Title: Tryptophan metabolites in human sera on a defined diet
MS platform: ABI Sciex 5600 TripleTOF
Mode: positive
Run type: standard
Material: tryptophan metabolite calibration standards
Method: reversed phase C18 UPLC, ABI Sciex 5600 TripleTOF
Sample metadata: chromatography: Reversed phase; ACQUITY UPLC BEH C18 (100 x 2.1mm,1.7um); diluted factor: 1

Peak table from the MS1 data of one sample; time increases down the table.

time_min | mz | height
1.57 | 155.019 | 5.8e1
1.57 | 185.211 | 5.6e1
1.61 | 274.895 | 7.0e1
1.65 | 185.114 | 1.9e2
1.65 | 156.117 | 1.6e2
1.65 | 179.126 | 1.5e2
1.65 | 172.115 | 1.5e2
1.65 | 260.970 | 1.3e2
1.65 | 132.975 | 1.1e2
1.65 | 148.110 | 1.1e2
1.65 | 138.992 | 8.8e1
1.65 | 115.016 | 8.6e1
1.65 | 113.070 | 7.2e1
1.65 | 115.064 | 6.5e1
1.69 | 167.125 | 8.1e1
1.69 | 88.083 | 5.7e1
1.69 | 161.113 | 5.6e1
1.69 | 169.141 | 4.5e1
1.73 | 187.083 | 1.8e2
1.73 | 121.112 | 1.7e2
1.73 | 137.075 | 1.4e2
1.73 | 125.108 | 1.0e2
1.73 | 71.054 | 8.5e1
1.73 | 107.095 | 8.2e1
1.73 | 114.065 | 6.9e1
1.73 | 53.942 | 5.9e1
1.77 | 158.020 | 1.7e2
1.77 | 85.035 | 8.8e1
1.80 | 177.002 | 2.2e2
1.80 | 145.063 | 2.2e2
1.80 | 234.119 | 2.1e2
1.80 | 169.215 | 2.0e2
1.80 | 176.032 | 2.0e2
1.80 | 260.967 | 1.9e2
1.80 | 221.178 | 1.9e2
1.80 | 214.922 | 1.8e2
1.80 | 143.096 | 1.7e2
1.80 | 253.211 | 1.7e2
1.80 | 184.118 | 1.7e2
1.80 | 148.949 | 1.7e2
1.80 | 242.284 | 1.7e2
1.80 | 139.977 | 1.5e2
1.80 | 143.004 | 1.5e2
1.80 | 181.001 | 1.5e2
1.80 | 163.015 | 1.4e2
1.80 | 86.067 | 1.4e2
1.80 | 158.171 | 1.3e2
1.80 | 128.044 | 1.3e2
1.80 | 175.058 | 1.3e2
1.80 | 160.979 | 1.2e2
1.80 | 183.136 | 1.1e2
1.80 | 137.110 | 1.1e2
1.80 | 125.998 | 1.1e2
1.80 | 230.920 | 1.0e2
1.80 | 137.003 | 1.0e2
1.80 | 93.079 | 1.0e2
1.80 | 96.669 | 1.0e2
1.80 | 223.124 | 9.9e1
1.80 | 356.115 | 9.4e1
1.80 | 124.089 | 8.5e1
1.80 | 95.057 | 7.8e1
1.80 | 143.120 | 7.5e1
1.80 | 151.127 | 7.3e1
1.80 | 128.118 | 7.1e1
1.80 | 148.992 | 6.1e1
1.84 | 135.008 | 2.0e2
1.84 | 172.009 | 2.0e2
1.84 | 218.892 | 1.9e2
1.84 | 276.940 | 1.8e2
1.84 | 278.942 | 1.4e2
1.84 | 209.968 | 1.3e2
1.84 | 165.081 | 8.6e1
1.84 | 82.020 | 5.6e1
1.84 | 97.037 | 5.2e1
1.88 | 114.101 | 2.2e2
1.88 | 144.117 | 1.8e2
1.88 | 193.939 | 1.6e2
1.88 | 153.143 | 1.5e2
1.88 | 141.998 | 1.4e2
1.88 | 227.166 | 1.4e2
1.88 | 125.979 | 1.3e2
1.88 | 116.938 | 1.2e2
1.88 | 108.971 | 1.2e2
1.88 | 107.059 | 1.2e2
1.88 | 225.940 | 1.2e2
1.88 | 166.104 | 1.1e2
1.88 | 81.944 | 1.1e2
1.88 | 116.983 | 1.1e2
1.88 | 99.125 | 1.1e2
1.88 | 172.881 | 1.1e2
1.88 | 199.059 | 1.0e2
1.88 | 281.086 | 1.0e2
1.88 | 209.119 | 9.7e1
1.88 | 436.398 | 9.3e1
1.88 | 177.073 | 8.9e1
1.88 | 180.085 | 8.6e1
1.88 | 207.199 | 8.2e1
1.88 | 133.040 | 8.1e1
1.88 | 135.940 | 7.8e1
1.88 | 148.111 | 7.8e1
1.88 | 217.183 | 5.6e1
1.92 | 69.049 | 1.9e2
1.92 | 270.311 | 1.5e2
1.92 | 135.057 | 1.3e2
1.92 | 195.141 | 9.4e1
1.92 | 206.111 | 8.4e1
1.92 | 201.100 | 8.0e1
1.92 | 83.066 | 4.9e1
1.96 | 181.953 | 2.1e2
1.96 | 84.952 | 1.6e2
1.96 | 142.101 | 1.6e2
1.96 | 117.066 | 1.6e2
1.96 | 218.951 | 1.6e2
1.96 | 125.976 | 1.5e2
1.96 | 109.038 | 1.4e2
1.96 | 368.354 | 1.4e2
1.96 | 141.083 | 1.4e2
1.96 | 349.336 | 1.4e2
1.96 | 223.193 | 1.3e2
1.96 | 181.118 | 1.3e2
1.96 | 213.912 | 1.3e2
1.96 | 123.129 | 1.2e2
1.96 | 159.999 | 1.1e2
1.96 | 235.973 | 1.1e2
1.96 | 77.044 | 9.9e1
1.96 | 147.095 | 9.9e1
1.96 | 211.130 | 7.9e1
1.96 | 200.152 | 7.7e1
1.96 | 186.130 | 7.4e1
1.96 | 81.039 | 6.1e1
1.96 | 122.092 | 6.0e1
2.00 | 261.158 | 6.8e1
2.00 | 87.932 | 6.5e1
2.07 | 174.074 | 2.2e2
2.07 | 146.075 | 1.8e2
2.11 | 197.115 | 1.2e2
2.11 | 182.102 | 1.1e2
2.11 | 218.133 | 8.8e1
2.11 | 125.997 | 7.9e1
2.11 | 159.165 | 7.6e1
2.15 | 83.055 | 1.3e2
2.15 | 56.945 | 7.3e1
2.15 | 74.065 | 7.2e1
2.15 | 88.083 | 4.0e1
2.19 | 253.985 | 2.2e2
2.19 | 112.086 | 2.0e2
2.19 | 257.277 | 1.8e2
2.19 | 113.143 | 1.8e2
2.19 | 169.213 | 1.8e2
2.19 | 152.085 | 1.7e2
2.19 | 207.971 | 1.7e2
2.19 | 176.106 | 1.5e2
2.19 | 173.999 | 1.5e2
2.19 | 155.020 | 1.5e2
2.19 | 135.093 | 1.4e2
2.19 | 237.967 | 1.4e2
2.19 | 105.965 | 1.4e2
2.19 | 104.959 | 1.4e2
2.19 | 202.130 | 1.4e2
2.19 | 93.077 | 1.3e2
2.19 | 144.999 | 1.2e2
2.19 | 160.018 | 1.1e2
2.19 | 176.031 | 1.0e2
2.19 | 168.089 | 1.0e2
2.19 | 170.137 | 9.5e1
2.19 | 111.091 | 9.5e1
2.19 | 119.966 | 7.4e1
2.19 | 185.210 | 6.9e1
2.19 | 159.061 | 6.4e1
2.23 | 245.882 | 1.1e2
2.23 | 143.125 | 6.3e1
2.23 | 108.054 | 6.3e1
2.23 | 189.887 | 6.2e1
2.23 | 79.060 | 6.0e1
2.23 | 113.070 | 5.1e1
2.26 | 197.928 | 2.0e2
2.26 | 213.148 | 1.7e2
2.26 | 102.963 | 1.6e2
2.26 | 242.919 | 1.6e2
2.26 | 466.514 | 1.5e2
2.26 | 109.111 | 1.5e2
2.26 | 184.980 | 1.5e2
2.26 | 181.070 | 1.5e2
2.26 | 193.941 | 1.4e2
2.26 | 144.975 | 1.3e2
2.26 | 211.132 | 1.3e2
2.26 | 209.141 | 1.2e2
2.26 | 120.091 | 1.2e2
2.26 | 131.964 | 1.1e2
2.26 | 187.004 | 1.1e2
2.26 | 192.970 | 9.7e1
2.26 | 85.002 | 7.1e1
2.26 | 293.890 | 6.3e1
2.26 | 146.132 | 6.2e1
2.26 | 123.128 | 5.7e1
2.30 | 95.981 | 1.2e2
2.30 | 140.976 | 9.1e1
2.30 | 160.113 | 9.0e1
2.30 | 223.088 | 8.3e1
2.30 | 72.086 | 6.1e1
2.30 | 211.168 | 5.5e1
2.34 | 185.005 | 2.2e2
2.34 | 247.919 | 1.9e2
2.34 | 100.084 | 1.8e2
2.34 | 116.982 | 1.7e2
2.34 | 139.126 | 1.7e2
2.34 | 173.981 | 1.7e2
2.34 | 109.074 | 1.6e2
2.34 | 111.054 | 1.5e2
2.34 | 158.098 | 1.4e2
2.34 | 133.041 | 1.0e2
2.34 | 125.107 | 9.7e1
2.34 | 103.047 | 9.7e1
2.34 | 115.064 | 9.4e1
2.34 | 100.048 | 8.4e1
2.34 | 206.013 | 8.0e1
2.34 | 148.111 | 7.7e1
2.34 | 105.080 | 7.3e1
2.42 | 218.130 | 1.7e2
2.42 | 207.052 | 1.4e2
2.42 | 230.128 | 1.4e2
2.42 | 278.941 | 1.1e2
2.42 | 153.108 | 1.1e2
2.42 | 445.177 | 7.7e1
2.46 | 69.999 | 1.6e2
2.46 | 75.049 | 7.2e1
2.46 | 201.910 | 5.3e1
2.49 | 239.116 | 2.1e2
2.49 | 155.195 | 2.1e2
2.49 | 230.918 | 2.0e2
2.49 | 243.914 | 2.0e2
2.49 | 223.091 | 2.0e2
2.49 | 148.990 | 1.9e2
2.49 | 141.997 | 1.7e2
2.49 | 209.965 | 1.6e2
2.49 | 168.120 | 1.6e2
2.49 | 137.078 | 1.5e2
2.49 | 199.129 | 1.4e2
2.49 | 260.920 | 1.3e2
2.49 | 242.920 | 1.3e2
2.49 | 178.141 | 1.1e2
2.49 | 257.280 | 1.1e2
2.49 | 127.162 | 1.1e2
2.49 | 96.668 | 1.1e2
2.49 | 97.109 | 1.1e2
2.49 | 141.109 | 1.0e2
2.49 | 105.943 | 9.9e1
2.49 | 125.073 | 9.6e1
2.49 | 151.129 | 9.2e1
2.49 | 188.079 | 8.8e1
2.49 | 102.064 | 8.7e1
2.49 | 135.131 | 8.1e1
2.49 | 81.944 | 5.4e1
2.49 | 130.019 | 4.9e1
2.53 | 132.976 | 1.4e2
2.57 | 154.985 | 2.2e2
2.57 | 116.082 | 2.2e2
2.57 | 177.077 | 2.2e2
2.57 | 171.167 | 2.2e2
2.57 | 263.891 | 2.1e2
2.57 | 185.114 | 2.1e2
2.57 | 170.099 | 2.0e2
2.57 | 113.045 | 1.9e2
2.57 | 151.937 | 1.9e2
2.57 | 146.948 | 1.8e2
2.57 | 145.049 | 1.7e2
2.57 | 141.177 | 1.6e2
2.57 | 139.053 | 1.5e2
2.57 | 101.068 | 1.5e2
2.57 | 95.092 | 1.5e2
2.57 | 186.169 | 1.4e2
2.57 | 134.085 | 1.3e2
2.57 | 166.104 | 1.2e2
2.57 | 87.051 | 1.2e2
2.57 | 247.922 | 1.1e2
2.57 | 107.094 | 1.1e2
2.57 | 163.129 | 1.1e2
2.57 | 223.970 | 1.0e2
2.57 | 100.121 | 1.0e2
2.57 | 196.120 | 9.7e1
2.57 | 150.043 | 8.5e1
2.57 | 203.995 | 7.9e1
2.57 | 129.967 | 7.2e1
2.57 | 137.977 | 6.5e1
2.57 | 242.285 | 6.5e1
2.57 | 174.976 | 5.5e1
2.61 | 235.234 | 6.9e1
2.61 | 239.191 | 6.1e1
2.69 | 191.127 | 7.2e1
2.76 | 271.297 | 2.1e2
2.76 | 138.993 | 1.3e2
2.76 | 278.944 | 1.1e2
2.76 | 290.895 | 1.1e2
2.76 | 109.083 | 9.6e1
2.76 | 211.165 | 6.0e1
2.80 | 245.885 | 1.9e2
2.80 | 218.953 | 1.8e2
2.80 | 239.266 | 1.6e2
2.80 | 279.193 | 1.6e2
2.80 | 214.920 | 1.6e2
2.80 | 143.950 | 1.3e2
2.80 | 186.136 | 1.3e2
2.80 | 413.322 | 1.2e2
2.80 | 137.004 | 1.2e2
2.80 | 178.105 | 1.2e2
2.80 | 180.086 | 1.1e2
2.80 | 131.131 | 1.0e2
2.80 | 226.286 | 9.9e1
2.80 | 144.999 | 9.8e1
2.80 | 189.979 | 9.8e1
2.80 | 173.998 | 9.7e1
2.80 | 127.987 | 9.2e1
2.80 | 223.195 | 8.6e1
2.80 | 155.018 | 8.6e1
2.80 | 188.112 | 7.2e1
2.80 | 155.125 | 6.5e1
2.84 | 133.962 | 9.6e1
2.84 | 114.066 | 8.1e1
2.84 | 71.054 | 7.5e1
2.84 | 163.092 | 6.2e1
2.84 | 83.066 | 4.8e1
2.88 | 234.119 | 2.1e2
2.88 | 129.066 | 1.8e2
2.88 | 309.250 | 1.2e2
2.88 | 118.975 | 9.6e1
2.88 | 138.069 | 8.6e1
2.88 | 146.970 | 8.0e1
2.88 | 143.004 | 7.5e1
2.88 | 199.129 | 7.3e1
2.88 | 281.086 | 6.2e1
2.88 | 124.097 | 4.2e1
2.92 | 171.099 | 1.2e2
2.92 | 327.120 | 9.5e1
2.92 | 253.982 | 9.1e1
2.92 | 193.940 | 9.0e1
2.92 | 150.093 | 6.3e1
2.92 | 160.113 | 6.2e1
2.92 | 75.050 | 6.2e1
2.92 | 256.922 | 4.1e1
3.03 | 130.171 | 2.2e2
3.03 | 209.964 | 1.8e2
3.03 | 115.064 | 1.4e2
3.07 | 79.005 | 7.1e1
3.07 | 56.015 | 5.1e1
3.11 | 74.942 | 1.0e2
3.11 | 132.115 | 6.6e1
3.15 | 116.081 | 6.6e1
3.15 | 161.113 | 5.4e1
3.15 | 84.087 | 4.5e1
3.18 | 56.053 | 1.4e2
3.22 | 202.131 | 8.1e1
3.26 | 220.205 | 1.5e2
3.26 | 355.156 | 1.2e2
3.26 | 257.278 | 1.0e2
3.26 | 242.918 | 9.2e1
3.26 | 147.040 | 5.3e1
3.26 | 148.991 | 5.1e1
3.30 | 358.246 | 2.2e2
3.30 | 195.143 | 2.1e2
3.30 | 367.346 | 1.9e2
3.30 | 162.990 | 1.7e2
3.30 | 174.132 | 1.7e2
3.30 | 297.120 | 1.6e2
3.30 | 281.083 | 1.5e2
3.30 | 354.364 | 1.5e2
3.30 | 153.143 | 1.5e2
3.30 | 123.129 | 1.5e2
3.30 | 351.349 | 1.4e2
3.30 | 199.190 | 1.4e2
3.30 | 138.069 | 1.4e2
3.30 | 371.362 | 1.4e2
3.30 | 221.179 | 1.4e2
3.30 | 139.053 | 1.3e2
3.30 | 130.021 | 1.2e2
3.30 | 105.964 | 1.2e2
3.30 | 230.129 | 1.1e2
3.30 | 201.031 | 1.1e2
3.30 | 184.982 | 1.0e2
3.30 | 141.998 | 1.0e2
3.30 | 179.129 | 9.5e1
3.30 | 100.121 | 8.4e1
3.30 | 229.243 | 8.2e1
3.30 | 108.054 | 8.0e1
3.30 | 133.042 | 7.0e1
3.30 | 132.016 | 7.0e1
3.30 | 273.202 | 6.7e1
3.34 | 246.894 | 1.5e2
3.34 | 131.131 | 9.7e1
3.34 | 127.065 | 6.9e1
3.34 | 96.670 | 6.4e1
3.38 | 144.116 | 2.2e2
3.38 | 253.212 | 2.1e2
3.38 | 217.029 | 2.1e2
3.38 | 155.126 | 2.0e2
3.38 | 144.081 | 1.9e2
3.38 | 144.996 | 1.8e2
3.38 | 199.130 | 1.7e2
3.38 | 267.020 | 1.7e2
3.38 | 146.947 | 1.5e2
3.38 | 314.184 | 1.4e2
